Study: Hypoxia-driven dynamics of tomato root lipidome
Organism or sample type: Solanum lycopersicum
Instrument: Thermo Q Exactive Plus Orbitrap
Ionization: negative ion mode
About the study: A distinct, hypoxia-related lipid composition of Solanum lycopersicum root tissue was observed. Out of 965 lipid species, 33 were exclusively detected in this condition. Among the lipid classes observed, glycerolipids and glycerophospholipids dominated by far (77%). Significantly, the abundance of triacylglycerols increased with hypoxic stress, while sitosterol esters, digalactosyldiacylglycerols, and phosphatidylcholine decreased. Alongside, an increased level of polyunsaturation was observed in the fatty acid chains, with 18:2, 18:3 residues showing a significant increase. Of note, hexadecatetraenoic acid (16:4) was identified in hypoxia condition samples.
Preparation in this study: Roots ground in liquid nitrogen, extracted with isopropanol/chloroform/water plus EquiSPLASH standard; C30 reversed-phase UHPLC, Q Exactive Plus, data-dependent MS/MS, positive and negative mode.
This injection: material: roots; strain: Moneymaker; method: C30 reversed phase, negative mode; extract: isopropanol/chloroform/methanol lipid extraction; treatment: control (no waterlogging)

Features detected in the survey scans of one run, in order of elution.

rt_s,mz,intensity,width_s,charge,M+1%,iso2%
5,334.844,7.1e4,10,-,-,-
10,100.925,5.6e5,4,-,-,-
10,115.960,9.0e4,4,-,-,-
11,144.866,9.7e4,16,-,-,-
11,115.879,9.1e4,16,-,-,-
12,144.916,1.4e5,15,-,-,-
13,115.959,8.2e4,8,-,-,-
16,100.925,4.9e5,6,-,-,-
16,114.933,3.7e5,10,-,-,-
20,173.081,5.2e5,2,-,-,-
20,145.049,5.2e5,2,-,-,-
20,131.914,4.7e5,2,-,-,-
20,279.072,3.8e5,2,-,-,-
20,247.880,3.2e5,2,-,-,-
20,137.023,3.2e5,2,-,-,-
20,159.065,3.0e5,2,-,-,-
20,215.009,2.5e5,2,-,-,-
20,158.990,2.3e5,2,-,-,-
20,162.019,2.0e5,2,-,-,-
20,144.976,1.9e5,2,-,-,-
20,128.034,1.9e5,2,-,-,-
20,165.018,1.8e5,2,-,-,-
20,129.018,1.7e5,2,-,-,-
20,221.082,1.7e5,2,-,-,-
20,325.896,1.7e5,2,-,-,-
20,201.113,1.6e5,2,-,-,-
20,186.113,1.4e5,2,-,-,-
20,185.081,1.3e5,2,-,-,-
20,219.014,1.1e5,2,-,-,-
20,143.034,8.8e4,2,-,-,-
20,249.877,8.4e4,2,-,-,-
20,146.024,7.4e4,4,-,-,-
20,169.863,7.2e4,2,-,-,-
20,215.128,7.0e4,3,-,-,-
20,231.884,6.9e4,3,-,-,-
20,158.977,6.7e4,35,-,-,-
20,101.932,3.4e5,36,-,-,-
21,100.925,4.8e5,2,-,-,-
21,115.916,8.1e4,3,-,-,-
22,117.918,3.8e5,8,-,-,-
22,130.928,2.1e5,8,-,-,-
25,134.894,4.8e5,4,-,-,-
27,144.917,1.0e5,7,-,-,-
28,146.938,9.9e4,22,-,-,-
29,131.914,4.2e5,17,-,-,-
29,144.917,9.9e4,7,-,-,-
29,148.938,6.8e4,4,-,-,-
29,100.925,4.3e5,2,-,-,-
29,117.935,4.0e5,9,-,-,-
29,115.915,8.1e4,9,-,-,-
30,144.865,8.5e4,8,-,-,-
30,115.879,8.0e4,6,-,-,-
31,100.924,4.2e5,2,-,-,-
31,144.916,1.0e5,12,-,-,-
32,115.915,7.8e4,10,-,-,-
32,117.918,3.4e5,4,-,-,-
32,130.928,1.9e5,8,-,-,-
32,147.920,1.5e5,32,-,-,-
33,115.879,8.0e4,18,-,-,-
36,114.933,3.2e5,17,-,-,-
36,113.023,6.5e4,8,-,-,-
36,134.893,4.4e5,7,-,-,-
36,117.918,3.4e5,6,-,-,-
36,130.928,2.0e5,8,-,-,-
37,100.925,3.8e5,3,-,-,-
37,115.915,7.6e4,10,-,-,-
37,144.867,6.5e4,6,-,-,-
38,146.922,1.7e5,10,-,-,-
39,100.925,4.1e5,8,-,-,-
39,117.935,3.7e5,4,-,-,-
41,131.914,3.7e5,2,-,-,-
41,144.866,8.5e4,18,-,-,-
41,148.938,7.5e4,19,-,-,-
43,117.918,3.0e5,2,-,-,-
43,130.928,1.6e5,3,-,-,-
45,144.918,8.1e4,9,-,-,-
46,146.938,9.5e4,4,-,-,-
47,117.935,3.7e5,12,-,-,-
48,100.925,4.2e5,6,-,-,-
48,146.922,1.9e5,3,-,-,-
48,193.931,6.9e4,7,-,-,-
49,144.916,9.5e4,12,-,-,-
49,181.889,2.9e5,3,-,-,-
49,165.893,2.2e5,3,-,-,-
49,144.978,8.5e4,7,-,-,-
51,112.980,3.9e5,5,-,-,-
51,260.916,1.7e5,15,-,-,-
51,183.897,1.5e5,14,-,-,-
51,251.885,1.2e5,8,-,-,-
51,173.868,7.0e4,6,-,-,-
52,172.940,5.5e5,6,-,-,-
52,481.112,5.3e5,6,-,-,-
52,364.096,5.1e5,6,-,-,-
52,296.890,4.7e5,6,-,-,-
52,152.883,4.6e5,8,-,-,-
52,196.946,4.5e5,10,-,-,-
52,264.935,4.5e5,10,-,-,-
52,210.982,4.4e5,10,-,-,-
52,230.900,4.3e5,6,-,-,-
52,449.146,4.0e5,10,1,22,-
